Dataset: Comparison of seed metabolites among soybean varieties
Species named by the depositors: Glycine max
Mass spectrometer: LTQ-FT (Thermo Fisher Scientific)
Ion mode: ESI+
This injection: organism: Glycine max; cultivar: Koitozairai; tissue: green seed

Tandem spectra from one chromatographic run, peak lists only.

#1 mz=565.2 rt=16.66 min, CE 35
(433.1,100.0%)

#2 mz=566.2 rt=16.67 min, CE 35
(433.1,100.0%)
(434.1,14.2%)

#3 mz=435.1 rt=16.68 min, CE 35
(297.1,10.0%)
(389.2,46.5%)
(390.3,8.2%)
(407.1,4.7%)
(417.1,100.0%)
(418.1,13.9%)

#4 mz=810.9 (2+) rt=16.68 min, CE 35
(666.6,10.1%)
(680.2,57.9%)
(681.1,11.3%)
(722.8,17.5%)
(736.7,100.0%)
(737.6,13.4%)
(788.2,15.3%)
(1065.5,11.3%)
(1164.6,18.7%)
(1165.6,10.0%)

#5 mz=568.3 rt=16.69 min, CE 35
(191.2,8.9%)
(209.3,13.4%)
(227.2,100.0%)
(228.3,6.3%)
(388.8,8.4%)
(433.1,8.2%)
(434.2,12.7%)
(435.2,40.0%)
(436.2,4.9%)
(465.6,3.8%)

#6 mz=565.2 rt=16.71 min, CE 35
(433.1,100.0%)

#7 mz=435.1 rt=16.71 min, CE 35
(297.1,9.9%)
(389.2,54.6%)
(390.3,7.0%)
(399.1,2.0%)
(407.2,4.6%)
(417.1,100.0%)
(418.1,11.2%)

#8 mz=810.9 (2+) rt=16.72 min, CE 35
(666.1,14.7%)
(680.0,52.2%)
(681.0,11.7%)
(723.1,10.1%)
(736.6,100.0%)
(737.6,15.6%)
(788.2,15.4%)
(793.2,9.4%)
(1164.6,19.8%)
(1165.6,10.9%)

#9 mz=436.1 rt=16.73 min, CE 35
(297.2,7.7%)
(389.1,38.2%)
(390.1,9.7%)
(407.1,4.9%)
(417.1,100.0%)
(418.1,20.0%)

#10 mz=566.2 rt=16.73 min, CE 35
(433.1,100.0%)
(434.2,15.8%)
(435.2,2.5%)

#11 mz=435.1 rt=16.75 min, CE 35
(297.1,9.6%)
(389.2,50.9%)
(390.2,10.2%)
(407.1,3.9%)
(417.1,100.0%)
(418.1,14.5%)

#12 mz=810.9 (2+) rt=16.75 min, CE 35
(666.2,28.2%)
(680.1,99.6%)
(681.1,22.1%)
(722.6,24.4%)
(736.4,88.4%)
(737.1,100.0%)
(788.2,27.5%)
(1164.7,29.6%)
(1165.6,20.0%)
(1221.6,15.8%)

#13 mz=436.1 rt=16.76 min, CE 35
(297.1,7.0%)
(389.1,38.2%)
(390.2,10.1%)
(407.0,4.4%)
(417.1,100.0%)
(418.1,17.6%)

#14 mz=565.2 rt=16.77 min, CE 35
(307.1,4.3%)
(377.1,2.6%)
(403.2,2.3%)
(433.1,100.0%)
(534.5,4.9%)
(535.4,2.7%)
(554.1,3.7%)

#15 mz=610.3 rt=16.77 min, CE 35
(195.2,16.7%)
(236.2,7.8%)
(365.2,10.5%)
(368.2,10.6%)
(397.2,100.0%)
(398.4,22.7%)
(436.3,10.3%)
(448.2,90.1%)
(449.2,20.1%)
(577.3,23.6%)

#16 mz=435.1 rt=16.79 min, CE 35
(297.1,12.1%)
(389.1,52.5%)
(390.2,8.9%)
(407.1,4.5%)
(417.0,100.0%)
(418.1,15.4%)

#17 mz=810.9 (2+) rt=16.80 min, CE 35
(665.9,12.8%)
(666.6,12.2%)
(679.8,38.7%)
(680.5,33.6%)
(722.6,12.5%)
(736.7,100.0%)
(737.6,22.9%)
(788.7,11.2%)
(1164.6,22.2%)
(1165.6,13.0%)

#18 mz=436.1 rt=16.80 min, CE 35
(297.2,7.2%)
(389.2,35.5%)
(390.1,7.8%)
(407.1,3.4%)
(417.0,100.0%)
(418.1,17.9%)

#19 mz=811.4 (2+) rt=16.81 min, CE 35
(666.0,25.6%)
(680.1,85.4%)
(680.9,13.7%)
(722.4,12.9%)
(736.3,91.4%)
(737.1,100.0%)
(788.0,15.1%)
(788.7,28.9%)
(1164.6,30.2%)
(1165.6,18.2%)

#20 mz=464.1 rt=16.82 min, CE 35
(199.2,56.3%)
(230.9,24.6%)
(249.0,23.8%)
(266.1,12.1%)
(289.1,40.8%)
(392.9,53.0%)
(410.9,29.2%)
(429.0,100.0%)
(446.1,14.4%)
(446.8,36.6%)

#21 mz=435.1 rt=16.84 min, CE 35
(297.1,9.5%)
(389.2,52.2%)
(390.2,10.9%)
(407.1,4.3%)
(417.1,100.0%)
(418.2,14.5%)

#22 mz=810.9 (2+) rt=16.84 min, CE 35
(665.9,10.9%)
(666.6,10.5%)
(679.8,29.7%)
(680.5,26.1%)
(723.2,9.8%)
(736.6,100.0%)
(737.6,19.3%)
(1164.6,16.9%)
(1165.6,14.6%)
(1221.6,8.2%)

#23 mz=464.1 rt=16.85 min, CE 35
(199.1,47.1%)
(223.2,13.6%)
(231.0,25.1%)
(249.1,20.8%)
(289.1,40.1%)
(393.0,48.9%)
(410.9,39.6%)
(428.9,100.0%)
(430.2,9.8%)
(446.7,46.9%)

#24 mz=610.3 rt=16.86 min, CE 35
(195.0,15.3%)
(365.3,10.7%)
(396.5,8.3%)
(397.3,90.7%)
(398.3,24.1%)
(436.2,12.8%)
(448.3,100.0%)
(449.3,23.9%)
(577.3,25.2%)
(578.4,8.2%)

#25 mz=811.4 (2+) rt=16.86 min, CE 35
(665.9,9.9%)
(666.6,10.8%)
(679.8,33.6%)
(680.6,32.6%)
(722.7,14.1%)
(736.6,100.0%)
(737.6,21.2%)
(787.8,10.1%)
(1164.6,17.5%)
(1165.6,12.0%)

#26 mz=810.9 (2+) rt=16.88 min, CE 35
(665.9,13.9%)
(666.5,11.8%)
(680.1,56.7%)
(681.1,16.1%)
(722.7,17.4%)
(736.7,100.0%)
(737.5,31.9%)
(788.1,17.1%)
(1164.6,17.5%)
(1221.6,9.3%)

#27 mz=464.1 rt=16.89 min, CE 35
(199.0,53.3%)
(223.1,13.2%)
(231.0,22.2%)
(249.2,19.0%)
(289.1,46.0%)
(392.9,57.1%)
(411.0,29.8%)
(429.0,100.0%)
(430.1,10.7%)
(446.8,36.8%)

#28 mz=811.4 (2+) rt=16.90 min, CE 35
(666.1,27.0%)
(680.1,95.8%)
(681.1,22.6%)
(722.6,21.2%)
(736.4,86.5%)
(737.1,100.0%)
(738.1,12.4%)
(788.1,31.2%)
(1164.6,33.2%)
(1165.6,19.9%)

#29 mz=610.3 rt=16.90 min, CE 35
(195.2,19.1%)
(236.2,8.0%)
(365.2,10.5%)
(368.2,14.6%)
(397.2,100.0%)
(398.3,23.5%)
(436.2,11.5%)
(448.3,95.8%)
(449.3,24.6%)
(577.3,23.7%)

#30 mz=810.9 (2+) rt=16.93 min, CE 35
(666.2,20.0%)
(679.8,33.1%)
(680.6,34.5%)
(723.1,11.8%)
(736.7,100.0%)
(737.6,21.4%)
(788.2,16.9%)
(793.2,8.6%)
(1164.6,19.4%)
(1165.6,14.1%)

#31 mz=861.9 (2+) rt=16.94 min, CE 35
(704.5,26.9%)
(739.1,100.0%)
(740.0,21.1%)
(759.1,20.7%)
(802.2,20.5%)
(810.7,31.4%)
(812.5,28.2%)
(815.3,23.8%)
(816.3,42.8%)
(824.6,71.9%)

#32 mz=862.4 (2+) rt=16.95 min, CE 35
(730.3,34.5%)
(739.1,100.0%)
(740.1,27.1%)
(768.1,31.4%)
(768.8,23.6%)
(813.4,25.3%)
(815.7,45.0%)
(816.5,21.9%)
(824.5,53.7%)
(825.7,20.3%)

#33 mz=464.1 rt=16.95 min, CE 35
(199.1,59.7%)
(231.1,29.6%)
(249.2,16.3%)
(266.2,12.7%)
(289.2,38.3%)
(392.9,47.6%)
(411.1,25.4%)
(428.9,100.0%)
(446.1,24.5%)
(446.9,51.8%)

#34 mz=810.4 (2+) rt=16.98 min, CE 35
(666.1,32.1%)
(679.9,54.2%)
(680.6,62.8%)
(722.7,21.1%)
(736.4,83.5%)
(737.1,100.0%)
(788.2,28.7%)
(1164.6,29.9%)
(1165.7,17.9%)
(1221.6,14.6%)

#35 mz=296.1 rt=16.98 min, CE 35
(120.1,22.3%)
(121.1,2.1%)
(166.1,100.0%)
(167.1,11.4%)
(278.1,6.9%)

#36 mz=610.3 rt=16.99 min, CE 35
(195.1,16.3%)
(365.2,12.5%)
(368.3,12.1%)
(396.5,12.5%)
(397.3,83.3%)
(398.3,22.4%)
(436.1,13.0%)
(448.3,100.0%)
(449.3,20.6%)
(577.3,22.1%)

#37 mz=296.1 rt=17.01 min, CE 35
(120.1,20.2%)
(121.1,2.1%)
(166.1,100.0%)
(167.1,11.0%)
(278.2,7.0%)

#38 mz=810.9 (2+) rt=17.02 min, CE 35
(666.1,16.4%)
(680.1,65.4%)
(681.1,13.5%)
(722.7,16.4%)
(736.6,100.0%)
(737.6,24.5%)
(787.8,12.6%)
(788.6,12.7%)
(1164.6,17.8%)
(1165.6,12.6%)

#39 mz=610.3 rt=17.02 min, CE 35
(195.2,22.0%)
(365.3,12.9%)
(368.2,15.8%)
(397.3,100.0%)
(398.3,28.0%)
(436.4,11.6%)
(448.3,99.8%)
(449.4,26.8%)
(577.3,15.5%)
(578.4,11.5%)

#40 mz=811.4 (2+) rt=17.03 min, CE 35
(666.5,19.7%)
(680.0,100.0%)
(681.0,21.8%)
(722.6,23.1%)
(736.3,83.2%)
(737.1,92.3%)
(788.2,27.1%)
(1065.5,15.6%)
(1164.5,32.8%)
(1165.6,17.3%)

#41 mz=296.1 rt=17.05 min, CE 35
(120.1,20.6%)
(121.2,2.3%)
(166.1,100.0%)
(167.2,8.5%)
(278.2,7.4%)

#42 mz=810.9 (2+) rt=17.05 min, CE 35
(666.2,20.7%)
(680.1,63.7%)
(681.2,12.6%)
(722.7,21.8%)
(736.7,100.0%)
(737.5,19.3%)
(788.2,18.2%)
(793.7,10.7%)
(1164.6,22.4%)
(1165.7,11.6%)

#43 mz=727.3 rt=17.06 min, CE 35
(278.1,2.9%)
(295.2,100.0%)
(433.2,14.6%)
(578.9,3.1%)

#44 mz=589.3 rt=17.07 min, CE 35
(166.2,4.4%)
(295.3,100.0%)

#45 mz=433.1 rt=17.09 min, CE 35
(127.1,100.0%)
(128.1,2.3%)
(144.9,3.8%)
(163.0,6.4%)
(271.0,4.1%)
(289.0,5.5%)
(307.2,5.6%)

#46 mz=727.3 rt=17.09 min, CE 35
(278.2,3.2%)
(295.2,100.0%)
(296.2,4.3%)
(433.2,18.9%)

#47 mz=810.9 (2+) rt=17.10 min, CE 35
(665.8,9.4%)
(666.6,14.7%)
(680.0,65.6%)
(681.0,10.6%)
(722.7,17.7%)
(736.7,100.0%)
(737.6,17.7%)
(788.2,11.5%)
(1164.6,21.1%)
(1165.5,8.7%)

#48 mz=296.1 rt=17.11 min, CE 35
(120.1,20.6%)
(166.1,100.0%)
(167.1,9.3%)
(278.2,7.3%)

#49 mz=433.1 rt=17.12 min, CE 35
(127.0,100.0%)
(128.0,3.8%)
(145.0,3.9%)
(163.1,5.1%)
(271.0,4.5%)
(289.0,7.4%)
(307.0,5.6%)

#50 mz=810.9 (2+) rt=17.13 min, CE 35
(666.2,15.9%)
(680.1,58.3%)
(681.1,11.3%)
(722.8,15.0%)
(736.6,100.0%)
(737.6,22.3%)
(788.1,15.4%)
(1164.6,18.2%)
(1165.6,13.3%)
(1221.6,10.7%)

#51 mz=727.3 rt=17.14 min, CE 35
(278.2,2.8%)
(295.2,100.0%)
(433.2,14.6%)

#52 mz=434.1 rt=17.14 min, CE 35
(127.1,100.0%)
(128.1,6.5%)
(144.9,3.5%)
(163.0,6.7%)
(271.1,3.3%)
(289.0,10.0%)
(307.1,9.1%)
(397.1,2.3%)
(415.1,3.8%)

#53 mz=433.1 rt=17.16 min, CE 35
(127.0,100.0%)
(128.1,4.3%)
(145.0,4.4%)
(163.1,5.2%)
(270.8,5.5%)
(288.9,5.5%)
(307.1,6.1%)
(397.2,2.6%)

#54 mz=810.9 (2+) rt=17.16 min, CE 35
(666.6,13.3%)
(679.8,40.3%)
(680.6,36.3%)
(722.4,10.1%)
(723.1,12.3%)
(736.6,100.0%)
(737.6,18.6%)
(788.0,9.8%)
(1164.6,20.6%)
(1165.6,12.8%)

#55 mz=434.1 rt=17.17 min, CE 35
(127.0,100.0%)
(128.2,6.1%)
(144.9,4.8%)
(163.0,6.0%)
(270.9,2.8%)
(289.0,8.5%)
(307.0,6.9%)

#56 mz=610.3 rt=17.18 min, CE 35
(195.1,14.3%)
(236.1,8.4%)
(365.1,14.9%)
(397.2,100.0%)
(398.3,22.0%)
(436.1,12.5%)
(448.2,93.4%)
(449.2,21.1%)
(577.4,22.2%)
(578.4,12.6%)

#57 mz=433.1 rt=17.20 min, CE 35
(127.0,100.0%)
(128.1,3.1%)
(145.0,4.4%)
(163.0,5.5%)
(271.1,3.2%)
(289.0,7.2%)
(307.0,6.4%)

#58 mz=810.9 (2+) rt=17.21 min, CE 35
(666.6,11.8%)
(680.0,56.8%)
(681.1,12.7%)
(722.8,19.5%)
(736.6,100.0%)
(737.6,21.6%)
(788.1,17.6%)
(1164.7,20.7%)
(1165.7,11.8%)
(1221.7,11.3%)

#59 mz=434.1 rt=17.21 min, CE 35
(127.0,100.0%)
(128.1,5.3%)
(145.0,2.4%)
(163.1,5.9%)
(271.2,2.7%)
(288.9,8.0%)
(307.1,4.8%)
(381.0,3.5%)
(415.0,2.7%)
(416.8,3.3%)

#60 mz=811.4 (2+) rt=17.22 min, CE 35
(666.1,15.6%)
(680.1,56.4%)
(681.1,10.3%)
(722.6,19.7%)
(736.7,100.0%)
(737.6,15.2%)
(788.2,20.5%)
(793.2,9.1%)
(1164.6,17.0%)
(1165.6,11.6%)

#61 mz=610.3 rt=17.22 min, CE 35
(195.1,16.9%)
(236.3,7.9%)
(365.2,20.8%)
(397.3,100.0%)
(398.3,25.5%)
(436.2,14.8%)
(448.3,99.6%)
(449.4,21.6%)
(577.3,23.7%)
(578.4,11.1%)

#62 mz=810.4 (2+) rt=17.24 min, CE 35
(666.1,22.9%)
(679.9,35.7%)
(680.6,33.6%)
(722.5,10.9%)
(736.6,100.0%)
(737.6,20.0%)
(788.6,13.0%)
(793.3,9.6%)
(1164.6,22.6%)
(1165.6,13.3%)

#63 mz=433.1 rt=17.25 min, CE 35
(127.0,100.0%)
(128.1,4.4%)
(145.1,3.8%)
(163.0,3.8%)
(271.1,5.6%)
(289.1,7.2%)
(307.0,5.1%)
(363.2,3.5%)
(380.9,5.5%)
(415.3,4.4%)

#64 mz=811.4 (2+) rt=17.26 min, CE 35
(666.2,30.4%)
(680.1,86.0%)
(681.1,22.8%)
(722.6,24.5%)
(736.4,83.8%)
(737.1,100.0%)
(788.2,28.0%)
(1065.5,12.8%)
(1164.6,30.9%)
(1165.6,17.6%)

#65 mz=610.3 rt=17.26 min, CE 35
(195.2,15.4%)
(365.3,11.9%)
(368.3,9.7%)
(396.5,10.6%)
(397.3,100.0%)
(398.3,22.4%)
(436.3,12.1%)
(448.2,100.0%)
(449.3,22.9%)
(577.3,22.8%)

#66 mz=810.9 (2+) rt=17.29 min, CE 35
(666.1,29.2%)
(680.1,100.0%)
(681.1,28.1%)
(722.7,30.3%)
(736.4,96.3%)
(737.1,90.4%)
(788.2,23.9%)
(793.2,16.4%)
(1164.6,31.4%)
(1165.6,21.5%)

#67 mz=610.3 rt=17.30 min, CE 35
(195.2,15.5%)
(365.2,13.2%)
(368.1,10.8%)
(397.3,89.7%)
(398.3,23.3%)
(436.2,13.3%)
(448.3,100.0%)
(449.3,21.8%)
(577.3,22.3%)
(578.4,10.7%)

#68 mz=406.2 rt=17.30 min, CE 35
(131.1,8.3%)
(191.2,5.6%)
(209.1,100.0%)
(227.1,4.8%)

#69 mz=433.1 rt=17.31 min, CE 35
(127.1,100.0%)
(207.0,7.9%)
(209.2,19.6%)
(249.1,9.4%)
(289.1,12.2%)
(311.0,9.8%)
(363.0,8.3%)
(380.9,14.2%)
(411.0,12.1%)
(416.4,8.8%)

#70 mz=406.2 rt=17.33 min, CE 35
(131.2,9.0%)
(191.2,5.4%)
(209.2,100.0%)
(227.1,6.5%)

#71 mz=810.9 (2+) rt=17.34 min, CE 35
(665.9,20.9%)
(680.1,100.0%)
(681.1,22.1%)
(722.7,22.3%)
(736.4,84.4%)
(737.1,86.6%)
(788.2,24.4%)
(1065.5,12.2%)
(1164.6,34.1%)
(1165.6,14.8%)

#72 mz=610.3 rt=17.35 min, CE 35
(195.2,18.6%)
(365.3,12.3%)
(368.2,11.4%)
(396.5,10.8%)
(397.3,98.4%)
(398.3,27.4%)
(436.2,16.1%)
(448.3,100.0%)
(449.3,22.9%)
(577.4,25.4%)

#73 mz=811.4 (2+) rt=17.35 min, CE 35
(666.1,30.1%)
(680.1,88.2%)
(681.0,22.7%)
(722.7,18.7%)
(736.4,94.8%)
(737.1,100.0%)
(788.1,29.7%)
(1065.5,13.3%)
(1164.7,32.9%)
(1165.7,23.8%)

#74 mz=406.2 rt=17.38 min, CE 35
(131.1,7.6%)
(191.2,5.1%)
(209.1,100.0%)
(227.1,15.2%)

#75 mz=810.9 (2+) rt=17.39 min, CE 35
(680.0,64.7%)
(681.1,10.7%)
(722.7,16.3%)
(736.7,100.0%)
(737.6,20.3%)
(788.2,13.6%)
(1065.5,10.2%)
(1164.6,14.7%)
(1165.5,11.7%)
(1221.7,9.1%)

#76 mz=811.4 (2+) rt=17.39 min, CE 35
(666.3,21.5%)
(680.1,65.3%)
(681.2,11.2%)
(723.1,12.9%)
(736.6,100.0%)
(737.5,28.4%)
(788.6,9.6%)
(1065.6,10.4%)
(1164.6,16.4%)
(1165.6,13.5%)

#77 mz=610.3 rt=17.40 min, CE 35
(195.1,14.6%)
(365.2,11.7%)
(368.3,10.6%)
(397.2,100.0%)
(398.3,25.8%)
(436.1,15.8%)
(448.2,99.0%)
(449.2,19.7%)
(577.3,19.5%)
(578.3,8.4%)

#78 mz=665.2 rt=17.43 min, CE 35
(255.1,79.4%)
(256.2,15.2%)
(417.1,10.2%)
(459.1,4.6%)
(485.1,2.9%)
(503.1,100.0%)
(504.2,20.2%)
(579.1,5.1%)

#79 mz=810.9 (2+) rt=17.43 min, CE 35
(666.2,33.7%)
(680.1,100.0%)
(681.0,23.6%)
(722.7,30.4%)
(736.3,84.1%)
(737.1,94.7%)
(788.1,23.5%)
(1065.5,15.2%)
(1164.6,31.4%)
(1165.6,24.4%)

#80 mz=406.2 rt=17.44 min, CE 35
(131.1,6.3%)
(191.1,4.6%)
(209.1,100.0%)
(227.1,16.4%)

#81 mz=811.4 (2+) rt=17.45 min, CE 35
(665.9,9.1%)
(666.6,11.3%)
(680.1,51.9%)
(681.1,12.5%)
(722.7,13.0%)
(736.7,100.0%)
(737.6,22.2%)
(788.2,16.6%)
(1065.6,10.0%)
(1164.6,18.9%)

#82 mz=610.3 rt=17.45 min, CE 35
(195.1,16.0%)
(365.3,12.5%)
(368.2,12.6%)
(397.3,100.0%)
(398.3,23.1%)
(436.3,12.5%)
(448.3,98.4%)
(449.3,22.7%)
(577.3,25.1%)
(578.4,10.0%)

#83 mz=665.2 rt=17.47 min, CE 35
(255.1,78.6%)
(256.2,11.2%)
(417.0,10.3%)
(418.1,2.4%)
(459.3,3.6%)
(503.2,100.0%)
(504.2,21.9%)
(579.1,4.0%)

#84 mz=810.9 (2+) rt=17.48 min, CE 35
(666.2,23.7%)
(680.1,88.3%)
(681.0,24.0%)
(722.7,29.4%)
(736.5,100.0%)
(737.1,69.7%)
(788.2,23.2%)
(1164.6,25.7%)
(1165.6,18.3%)
(1221.6,16.9%)

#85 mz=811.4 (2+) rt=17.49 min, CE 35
(665.9,10.3%)
(666.7,10.6%)
(680.1,54.4%)
(681.1,10.2%)
(722.6,14.9%)
(736.7,100.0%)
(737.5,20.7%)
(787.9,9.9%)
(1164.6,19.0%)
(1165.6,11.3%)

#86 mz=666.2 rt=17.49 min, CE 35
(255.2,74.9%)
(256.2,13.4%)
(417.2,9.5%)
(418.2,2.4%)
(459.2,3.5%)
(485.1,3.4%)
(503.1,100.0%)
(504.1,26.3%)
(505.4,4.5%)
(579.0,3.4%)

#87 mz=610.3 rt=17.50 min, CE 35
(195.2,14.7%)
(365.3,12.0%)
(368.3,8.1%)
(397.2,100.0%)
(398.3,22.1%)
(436.3,9.6%)
(448.3,87.1%)
(449.3,24.5%)
(577.3,22.3%)
(578.4,7.6%)

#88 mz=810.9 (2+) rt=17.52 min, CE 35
(665.9,9.2%)
(666.7,9.1%)
(680.1,54.6%)
(681.0,15.2%)
(722.7,16.5%)
(736.7,100.0%)
(737.6,17.4%)
(787.9,8.9%)
(1164.6,14.8%)
(1165.6,13.4%)

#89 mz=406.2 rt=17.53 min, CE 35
(131.1,6.9%)
(191.1,4.0%)
(209.1,100.0%)

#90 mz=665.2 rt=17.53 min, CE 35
(255.2,86.9%)
(256.2,12.2%)
(417.3,12.3%)
(418.2,3.2%)
(503.1,100.0%)
(504.3,25.0%)
(579.1,4.3%)

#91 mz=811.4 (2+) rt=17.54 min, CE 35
(666.2,27.5%)
(680.1,98.6%)
(681.3,16.8%)
(722.7,27.2%)
(736.5,83.9%)
(737.1,100.0%)
(788.2,25.9%)
(1164.7,28.1%)
(1165.9,14.4%)
(1221.6,13.5%)

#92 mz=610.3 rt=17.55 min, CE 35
(195.1,14.4%)
(236.2,8.8%)
(365.3,12.2%)
(397.3,100.0%)
(398.4,25.9%)
(436.4,14.2%)
(448.3,99.5%)
(449.3,20.3%)
(577.3,22.9%)
(578.4,8.3%)

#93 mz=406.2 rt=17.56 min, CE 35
(131.2,5.6%)
(191.1,3.5%)
(209.1,100.0%)

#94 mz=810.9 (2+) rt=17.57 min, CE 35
(666.5,18.7%)
(680.1,90.9%)
(681.1,15.2%)
(723.1,17.1%)
(736.4,86.9%)
(737.1,100.0%)
(788.2,32.2%)
(1065.6,16.4%)
(1164.6,33.3%)
(1165.7,16.9%)

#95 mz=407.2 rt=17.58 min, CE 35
(131.1,4.9%)
(191.1,2.8%)
(209.1,100.0%)
(210.1,8.4%)

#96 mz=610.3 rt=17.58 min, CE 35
(195.1,15.3%)
(236.2,9.5%)
(365.2,13.5%)
(368.3,11.8%)
(397.2,98.1%)
(398.3,23.9%)
(436.2,9.4%)
(448.2,100.0%)
(449.3,24.4%)
(577.3,25.0%)

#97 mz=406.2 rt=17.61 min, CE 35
(131.1,6.7%)
(191.2,4.2%)
(209.1,100.0%)

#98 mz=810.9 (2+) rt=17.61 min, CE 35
(666.1,17.6%)
(680.1,64.8%)
(681.1,13.1%)
(722.7,15.2%)
(736.6,100.0%)
(737.7,22.7%)
(787.9,9.8%)
(1164.6,21.6%)
(1165.6,9.1%)
(1221.7,8.9%)

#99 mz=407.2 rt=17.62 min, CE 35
(131.1,5.6%)
(191.2,3.5%)
(209.1,100.0%)
(210.1,10.3%)
(227.1,2.2%)

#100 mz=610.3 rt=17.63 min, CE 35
(195.2,13.0%)
(236.2,9.6%)
(365.3,12.0%)
(368.4,9.1%)
(397.2,100.0%)
(398.3,28.1%)
(436.2,9.2%)
(448.2,94.0%)
(449.3,27.1%)
(577.3,25.1%)

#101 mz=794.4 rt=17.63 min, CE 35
(307.1,45.4%)
(309.1,15.8%)
(316.5,60.7%)
(406.2,100.0%)
(459.5,34.4%)
(596.1,20.0%)
(616.2,32.6%)
(661.3,58.6%)
(719.1,37.5%)
(729.2,21.4%)

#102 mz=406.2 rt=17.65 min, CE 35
(131.1,6.5%)
(191.1,5.2%)
(209.1,100.0%)
(227.1,11.1%)

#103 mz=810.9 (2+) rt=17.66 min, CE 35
(666.2,18.4%)
(680.1,51.5%)
(681.1,13.3%)
(722.6,14.6%)
(736.6,100.0%)
(737.5,18.8%)
(788.1,13.6%)
(793.6,9.8%)
(1164.6,18.0%)
(1165.6,10.3%)

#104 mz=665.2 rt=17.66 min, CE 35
(255.2,100.0%)
(256.3,16.3%)
(417.2,38.3%)
(418.3,7.6%)
(503.1,12.3%)

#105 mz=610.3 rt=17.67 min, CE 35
(195.1,17.0%)
(365.3,12.7%)
(368.2,9.5%)
(397.3,88.3%)
(398.3,25.8%)
(436.2,9.4%)
(448.2,100.0%)
(449.3,23.9%)
(577.3,23.8%)
(578.4,9.5%)

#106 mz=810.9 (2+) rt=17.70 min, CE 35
(666.0,23.4%)
(679.9,47.3%)
(680.5,56.9%)
(722.4,18.2%)
(723.2,18.4%)
(736.4,94.2%)
(737.1,100.0%)
(788.1,28.1%)
(1164.6,29.9%)
(1165.6,17.1%)

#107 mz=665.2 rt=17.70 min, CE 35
(255.1,100.0%)
(256.2,14.7%)
(417.2,40.8%)
(418.2,6.3%)
(503.1,11.6%)
(504.2,2.4%)

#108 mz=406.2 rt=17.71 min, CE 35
(191.2,8.9%)
(209.2,28.0%)
(227.1,100.0%)
(388.2,2.7%)
(388.9,5.2%)

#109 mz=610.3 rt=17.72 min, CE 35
(195.1,15.4%)
(365.2,12.4%)
(368.2,14.8%)
(396.6,12.5%)
(397.4,100.0%)
(398.3,22.8%)
(436.2,11.9%)
(448.3,97.3%)
(449.3,21.3%)
(577.4,22.9%)

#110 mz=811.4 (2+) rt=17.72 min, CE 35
(665.9,8.3%)
(680.1,58.6%)
(681.1,10.1%)
(722.7,13.9%)
(736.7,100.0%)
(737.6,18.5%)
(788.2,23.4%)
(793.5,11.9%)
(1164.6,18.6%)
(1165.6,12.6%)

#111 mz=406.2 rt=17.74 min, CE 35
(191.2,5.5%)
(209.2,11.6%)
(227.1,100.0%)
(388.7,8.4%)

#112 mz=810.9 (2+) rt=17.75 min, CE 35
(666.0,19.2%)
(666.8,12.6%)
(680.1,81.1%)
(723.0,13.5%)
(736.4,100.0%)
(737.1,71.3%)
(788.1,22.8%)
(1164.7,28.5%)
(1165.6,15.1%)
(1221.7,15.4%)

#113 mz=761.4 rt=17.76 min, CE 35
(413.2,19.8%)
(462.2,13.5%)
(494.2,14.3%)
(528.3,22.3%)
(593.3,33.8%)
(611.3,34.4%)
(612.4,16.9%)
(629.3,40.4%)
(743.3,100.0%)
(744.4,38.8%)

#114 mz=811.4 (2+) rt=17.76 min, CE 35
(666.1,13.8%)
(679.9,31.3%)
(680.6,30.8%)
(722.7,14.7%)
(736.6,100.0%)
(737.7,12.0%)
(788.2,16.9%)
(1065.5,10.3%)
(1164.7,19.5%)
(1165.6,10.2%)

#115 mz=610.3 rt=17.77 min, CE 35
(195.1,14.8%)
(365.2,15.0%)
(368.3,11.6%)
(397.3,100.0%)
(398.3,20.5%)
(436.2,14.2%)
(448.2,97.6%)
(449.2,25.1%)
(577.3,23.1%)
(578.3,8.5%)

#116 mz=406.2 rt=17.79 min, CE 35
(191.2,4.3%)
(209.1,7.2%)
(227.1,100.0%)
(388.8,7.2%)

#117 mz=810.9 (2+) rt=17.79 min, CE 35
(666.1,25.3%)
(680.1,89.4%)
(681.1,21.2%)
(723.1,19.4%)
(736.4,100.0%)
(737.1,91.7%)
(788.2,28.2%)
(1164.6,28.8%)
(1165.6,16.7%)
(1222.7,13.6%)

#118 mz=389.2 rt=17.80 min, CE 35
(227.1,25.2%)
(267.2,3.3%)
(287.2,3.2%)
(308.1,10.0%)
(347.3,4.9%)
(353.2,3.7%)
(360.2,3.5%)
(370.0,5.3%)
(371.3,100.0%)
(372.4,22.6%)
